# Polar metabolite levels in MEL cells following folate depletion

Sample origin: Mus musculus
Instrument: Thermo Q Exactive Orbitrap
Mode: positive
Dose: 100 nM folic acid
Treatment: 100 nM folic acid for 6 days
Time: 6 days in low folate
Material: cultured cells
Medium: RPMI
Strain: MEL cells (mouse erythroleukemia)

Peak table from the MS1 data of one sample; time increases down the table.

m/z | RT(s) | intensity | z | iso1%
449.077 | 687 | 2.6e5 | 1 | 15
306.094 | 687 | 1.8e5 | - | -
430.098 | 687 | 1.6e5 | - | -
177.050 | 687 | 1.1e5 | - | -
453.084 | 687 | 1.0e5 | - | -
543.049 | 687 | 6.7e4 | - | -
248.076 | 687 | 6.6e4 | - | -
537.099 | 687 | 6.2e4 | 2 | 47
172.097 | 687 | 5.4e4 | - | -
243.072 | 687 | 5.3e4 | - | -
362.119 | 687 | 4.9e4 | - | -
334.035 | 689 | 3.4e5 | 1 | 9
397.096 | 689 | 5.9e4 | - | -
277.103 | 690 | 4.4e5 | 1 | 11
140.995 | 690 | 2.2e5 | - | -
204.027 | 690 | 1.4e5 | - | -
208.982 | 690 | 1.2e5 | - | -
484.276 | 692 | 6.7e5 | 1 | 29
404.025 | 692 | 3.8e5 | 1 | 10
351.068 | 692 | 8.0e4 | - | -
259.238 | 692 | 5.3e4 | - | -
262.139 | 693 | 1.3e5 | - | -
336.140 | 694 | 1.4e5 | - | -
206.113 | 694 | 1.2e5 | - | -
206.152 | 694 | 1.1e5 | 2 | 26
83.060 | 694 | 6.1e4 | - | -
291.082 | 697 | 1.8e5 | 1 | 10
313.064 | 697 | 5.6e4 | - | -
128.953 | 697 | 5.1e4 | - | -
263.087 | 698 | 4.9e5 | 1 | 10
290.146 | 698 | 4.1e5 | 1 | 10
285.069 | 698 | 5.9e4 | - | -
433.113 | 699 | 3.3e5 | 1 | 14
279.159 | 699 | 2.2e5 | - | -
330.073 | 699 | 1.1e5 | - | -
142.948 | 699 | 8.9e4 | - | -
645.131 | 699 | 7.4e4 | - | -
332.279 | 699 | 5.2e4 | - | -
434.097 | 700 | 5.5e4 | - | -
112.050 | 704 | 9.7e4 | - | -
